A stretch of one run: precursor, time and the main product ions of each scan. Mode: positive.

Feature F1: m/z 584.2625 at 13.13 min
227.117 ... 0.029 | 271.106 ... 0.026 | 286.131 ... 0.221 | 287.134 ... 0.051 | 297.123 ... 0.025 | 298.127 ... 0.025 | 299.139 ... 1.000 | 300.142 ... 0.192 | 301.145 ... 0.023 | 584.261 ... 0.044

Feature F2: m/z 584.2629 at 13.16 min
227.118 ... 0.036 | 271.106 ... 0.023 | 286.131 ... 0.204 | 287.134 ... 0.044 | 297.123 ... 0.069 | 299.139 ... 1.000 | 300.142 ... 0.168 | 584.261 ... 0.053

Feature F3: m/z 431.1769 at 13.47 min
136.045 ... 0.034 | 166.087 ... 0.038 | 187.025 ... 0.040 | 371.225 ... 0.034 | 387.183 ... 0.035 | 400.134 ... 0.042 | 401.118 ... 0.084 | 415.145 ... 0.071 | 428.340 ... 0.034 | 431.179 ... 1.000

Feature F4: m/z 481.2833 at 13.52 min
134.146 ... 0.093 | 140.069 ... 0.094 | 171.073 ... 0.093 | 172.929 ... 0.081 | 175.042 ... 0.104 | 318.940 ... 0.078 | 360.190 ... 0.087 | 361.198 ... 0.082 | 478.362 ... 0.081 | 481.283 ... 1.000

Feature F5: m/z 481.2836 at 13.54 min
111.047 ... 0.119 | 135.117 ... 0.102 | 161.134 ... 0.104 | 329.014 ... 0.113 | 329.281 ... 0.095 | 344.232 ... 0.096 | 351.279 ... 0.093 | 437.230 ... 0.095 | 479.342 ... 0.109 | 481.285 ... 1.000

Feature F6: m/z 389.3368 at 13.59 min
121.029 ... 0.236 | 144.078 ... 0.123 | 149.023 ... 1.000 | 150.027 ... 0.176 | 169.056 ... 0.126 | 193.020 ... 0.139 | 219.183 ... 0.126 | 347.096 ... 0.123 | 387.286 ... 0.151 | 389.338 ... 0.270

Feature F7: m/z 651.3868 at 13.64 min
229.048 ... 0.143 | 303.120 ... 0.021 | 343.114 ... 1.000 | 343.203 ... 0.025 | 344.120 ... 0.166 | 345.120 ... 0.037 | 345.238 ... 0.022 | 648.720 ... 0.025 | 649.334 ... 0.026 | 651.388 ... 0.578

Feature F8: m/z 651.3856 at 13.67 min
178.961 ... 0.041 | 229.047 ... 0.044 | 266.274 ... 0.039 | 284.814 ... 0.063 | 289.091 ... 0.049 | 340.316 ... 0.061 | 343.114 ... 1.000 | 343.694 ... 0.040 | 344.116 ... 0.216 | 651.384 ... 0.626

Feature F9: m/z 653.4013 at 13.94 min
131.033 ... 0.053 | 229.045 ... 0.102 | 230.049 ... 0.058 | 263.118 ... 0.050 | 329.191 ... 0.051 | 343.114 ... 1.000 | 344.116 ... 0.263 | 345.123 ... 0.068 | 463.153 ... 0.055 | 653.402 ... 0.448

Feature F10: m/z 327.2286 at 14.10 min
192.877 ... 0.077 | 211.888 ... 0.103 | 220.867 ... 0.121 | 233.897 ... 0.118 | 235.896 ... 0.099 | 240.870 ... 0.103 | 243.881 ... 0.108 | 251.917 ... 0.110 | 325.214 ... 0.130 | 327.228 ... 1.000

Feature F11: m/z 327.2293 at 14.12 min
174.989 ... 0.097 | 186.224 ... 0.076 | 217.883 ... 0.133 | 221.876 ... 0.094 | 230.870 ... 0.118 | 233.900 ... 0.103 | 256.888 ... 0.105 | 261.894 ... 0.077 | 325.212 ... 0.134 | 327.228 ... 1.000

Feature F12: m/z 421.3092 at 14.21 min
98.971 ... 0.089 | 158.994 ... 0.088 | 167.011 ... 0.113 | 167.038 ... 0.127 | 199.028 ... 0.174 | 215.051 ... 0.094 | 349.177 ... 0.094 | 365.245 ... 0.307 | 419.275 ... 0.133 | 421.308 ... 1.000

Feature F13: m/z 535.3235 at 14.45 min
158.961 ... 0.176 | 282.284 ... 0.185 | 310.271 ... 0.183 | 318.794 ... 0.382 | 337.814 ... 0.176 | 363.790 ... 0.284 | 381.796 ... 0.343 | 426.796 ... 0.221 | 453.784 ... 0.187 | 535.323 ... 1.000

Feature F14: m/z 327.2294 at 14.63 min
187.224 ... 0.114 | 210.883 ... 0.117 | 216.890 ... 0.107 | 220.866 ... 0.134 | 222.868 ... 0.141 | 233.899 ... 0.153 | 243.886 ... 0.135 | 245.880 ... 0.113 | 325.210 ... 0.243 | 327.229 ... 1.000

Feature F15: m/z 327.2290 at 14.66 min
98.961 ... 0.099 | 158.964 ... 0.104 | 192.873 ... 0.096 | 215.894 ... 0.131 | 220.869 ... 0.139 | 233.898 ... 0.197 | 235.894 ... 0.098 | 243.886 ... 0.183 | 325.213 ... 0.095 | 327.229 ... 1.000

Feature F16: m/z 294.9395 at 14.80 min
115.963 ... 1.000 | 116.972 ... 0.183 | 117.959 ... 0.566 | 118.961 ... 0.166 | 119.954 ... 0.194 | 133.973 ... 0.221 | 211.947 ... 0.142 | 229.956 ... 0.252 | 241.189 ... 0.139 | 247.968 ... 0.182

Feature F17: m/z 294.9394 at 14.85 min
53.010 ... 0.138 | 115.964 ... 1.000 | 116.963 ... 0.219 | 117.959 ... 0.798 | 118.962 ... 0.199 | 119.958 ... 0.152 | 133.974 ... 0.213 | 211.944 ... 0.192 | 229.963 ... 0.148 | 247.965 ... 0.153

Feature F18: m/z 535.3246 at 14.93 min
83.041 ... 0.136 | 190.872 ... 0.190 | 212.137 ... 0.134 | 221.041 ... 0.138 | 266.715 ... 0.172 | 318.790 ... 0.149 | 336.801 ... 0.132 | 363.792 ... 0.218 | 453.790 ... 0.165 | 535.322 ... 1.000

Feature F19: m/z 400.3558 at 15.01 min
123.129 ... 0.099 | 142.021 ... 0.123 | 172.132 ... 0.159 | 182.057 ... 0.108 | 228.146 ... 0.102 | 252.929 ... 0.104 | 255.068 ... 0.117 | 265.117 ... 0.100 | 300.035 ... 0.102 | 400.357 ... 1.000

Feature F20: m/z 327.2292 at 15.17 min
115.962 ... 0.212 | 215.890 ... 0.150 | 217.886 ... 0.141 | 233.901 ... 0.290 | 235.896 ... 0.153 | 238.874 ... 0.140 | 240.872 ... 0.180 | 261.894 ... 0.204 | 325.213 ... 0.220 | 327.230 ... 1.000

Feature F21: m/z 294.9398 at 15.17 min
86.942 ... 0.084 | 115.963 ... 1.000 | 116.965 ... 0.109 | 117.959 ... 0.518 | 119.953 ... 0.112 | 133.975 ... 0.084 | 158.971 ... 0.119 | 207.112 ... 0.089 | 211.948 ... 0.137 | 229.955 ... 0.320

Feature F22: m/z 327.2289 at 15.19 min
192.870 ... 0.186 | 215.890 ... 0.305 | 217.885 ... 0.146 | 220.869 ... 0.141 | 228.896 ... 0.140 | 233.898 ... 0.139 | 235.894 ... 0.239 | 238.873 ... 0.172 | 325.209 ... 0.181 | 327.229 ... 1.000

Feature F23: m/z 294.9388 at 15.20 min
89.923 ... 0.114 | 115.963 ... 1.000 | 117.960 ... 0.653 | 119.953 ... 0.145 | 130.072 ... 0.114 | 133.975 ... 0.115 | 211.945 ... 0.137 | 229.955 ... 0.108 | 230.960 ... 0.127 | 247.968 ... 0.134

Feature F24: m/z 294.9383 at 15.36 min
115.964 ... 0.808 | 117.959 ... 1.000 | 119.958 ... 0.168 | 133.973 ... 0.202 | 135.978 ... 0.121 | 211.945 ... 0.146 | 229.955 ... 0.229 | 247.966 ... 0.132 | 248.962 ... 0.083 | 254.963 ... 0.081

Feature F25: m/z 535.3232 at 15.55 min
155.032 ... 0.135 | 170.066 ... 0.142 | 205.029 ... 0.140 | 218.871 ... 0.137 | 232.208 ... 0.144 | 238.975 ... 0.152 | 343.223 ... 0.140 | 363.787 ... 0.190 | 533.391 ... 0.133 | 535.321 ... 1.000

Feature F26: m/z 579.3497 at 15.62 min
237.040 ... 0.098 | 278.912 ... 0.090 | 320.202 ... 0.095 | 327.229 ... 0.121 | 343.216 ... 0.157 | 367.150 ... 0.089 | 453.213 ... 0.106 | 540.938 ... 0.092 | 563.338 ... 0.116 | 579.349 ... 1.000

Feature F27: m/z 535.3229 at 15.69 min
176.978 ... 0.094 | 233.021 ... 0.094 | 299.134 ... 0.099 | 301.212 ... 0.113 | 315.164 ... 0.105 | 336.808 ... 0.163 | 382.819 ... 0.111 | 489.802 ... 0.122 | 508.218 ... 0.099 | 535.323 ... 1.000

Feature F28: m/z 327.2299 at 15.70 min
115.965 ... 0.103 | 116.969 ... 0.096 | 117.959 ... 0.127 | 192.874 ... 0.226 | 210.885 ... 0.126 | 215.892 ... 0.156 | 230.870 ... 0.153 | 233.902 ... 0.267 | 261.895 ... 0.109 | 327.229 ... 1.000

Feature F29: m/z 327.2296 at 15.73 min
192.874 ... 0.174 | 215.890 ... 0.449 | 217.883 ... 0.249 | 220.873 ... 0.205 | 228.899 ... 0.174 | 233.900 ... 0.408 | 238.879 ... 0.239 | 261.893 ... 0.253 | 325.213 ... 0.239 | 327.230 ... 1.000

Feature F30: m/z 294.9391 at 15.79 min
62.924 ... 0.099 | 91.957 ... 0.140 | 115.964 ... 0.912 | 117.959 ... 1.000 | 119.958 ... 0.366 | 133.975 ... 0.230 | 135.973 ... 0.110 | 211.947 ... 0.177 | 213.938 ... 0.122 | 229.956 ... 0.308

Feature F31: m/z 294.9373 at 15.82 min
115.963 ... 1.000 | 116.970 ... 0.203 | 117.960 ... 0.741 | 119.956 ... 0.290 | 158.965 ... 0.143 | 211.946 ... 0.248 | 229.956 ... 0.311 | 231.953 ... 0.178 | 247.966 ... 0.251 | 249.964 ... 0.163

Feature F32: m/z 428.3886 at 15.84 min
132.984 ... 0.099 | 140.076 ... 0.107 | 150.031 ... 0.088 | 158.965 ... 0.161 | 188.150 ... 0.091 | 211.039 ... 0.085 | 276.107 ... 0.085 | 359.222 ... 0.091 | 426.393 ... 0.104 | 428.387 ... 1.000

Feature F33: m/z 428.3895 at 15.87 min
57.889 ... 0.128 | 82.949 ... 0.113 | 103.974 ... 0.107 | 181.926 ... 0.118 | 217.137 ... 0.116 | 262.103 ... 0.120 | 262.960 ... 0.115 | 317.129 ... 0.122 | 374.711 ... 0.118 | 428.390 ... 1.000

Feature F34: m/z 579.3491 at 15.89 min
158.964 ... 0.102 | 227.088 ... 0.102 | 227.126 ... 0.108 | 271.112 ... 0.095 | 340.180 ... 0.115 | 343.153 ... 0.117 | 369.821 ... 0.103 | 375.257 ... 0.095 | 576.992 ... 0.100 | 579.350 ... 1.000

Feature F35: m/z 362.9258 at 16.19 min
116.923 ... 0.089 | 158.963 ... 1.000 | 182.897 ... 0.077 | 207.121 ... 0.077 | 226.950 ... 0.250 | 230.005 ... 0.077 | 285.127 ... 0.080 | 314.184 ... 0.105 | 361.189 ... 0.105 | 361.258 ... 0.090

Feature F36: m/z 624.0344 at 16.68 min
331.952 ... 0.022 | 393.969 ... 0.045 | 413.977 ... 0.024 | 415.973 ... 0.025 | 475.993 ... 0.039 | 477.988 ... 0.057 | 540.005 ... 0.159 | 558.016 ... 0.067 | 622.029 ... 1.000 | 624.030 ... 0.026

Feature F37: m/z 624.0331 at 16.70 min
393.970 ... 0.046 | 413.974 ... 0.030 | 415.971 ... 0.035 | 455.984 ... 0.026 | 475.995 ... 0.040 | 477.989 ... 0.060 | 540.005 ... 0.154 | 558.016 ... 0.046 | 622.029 ... 1.000 | 624.031 ... 0.030

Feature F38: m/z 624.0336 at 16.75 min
393.968 ... 0.036 | 415.971 ... 0.031 | 455.986 ... 0.036 | 475.994 ... 0.034 | 477.989 ... 0.056 | 540.005 ... 0.108 | 541.005 ... 0.023 | 558.017 ... 0.042 | 622.029 ... 1.000 | 624.035 ... 0.030

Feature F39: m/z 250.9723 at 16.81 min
111.972 ... 0.090 | 113.962 ... 0.187 | 115.959 ... 1.000 | 116.961 ... 0.098 | 117.963 ... 0.125 | 133.970 ... 0.481 | 151.981 ... 0.125 | 167.983 ... 0.090 | 208.192 ... 0.098 | 224.906 ... 0.095

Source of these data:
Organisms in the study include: Homo sapiens, Rattus norvegicus
MS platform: maXis
Preparation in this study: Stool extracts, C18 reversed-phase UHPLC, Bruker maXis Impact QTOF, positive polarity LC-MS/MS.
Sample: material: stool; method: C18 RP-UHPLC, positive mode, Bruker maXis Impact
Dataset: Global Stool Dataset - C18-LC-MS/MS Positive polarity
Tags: Stool
MassIVE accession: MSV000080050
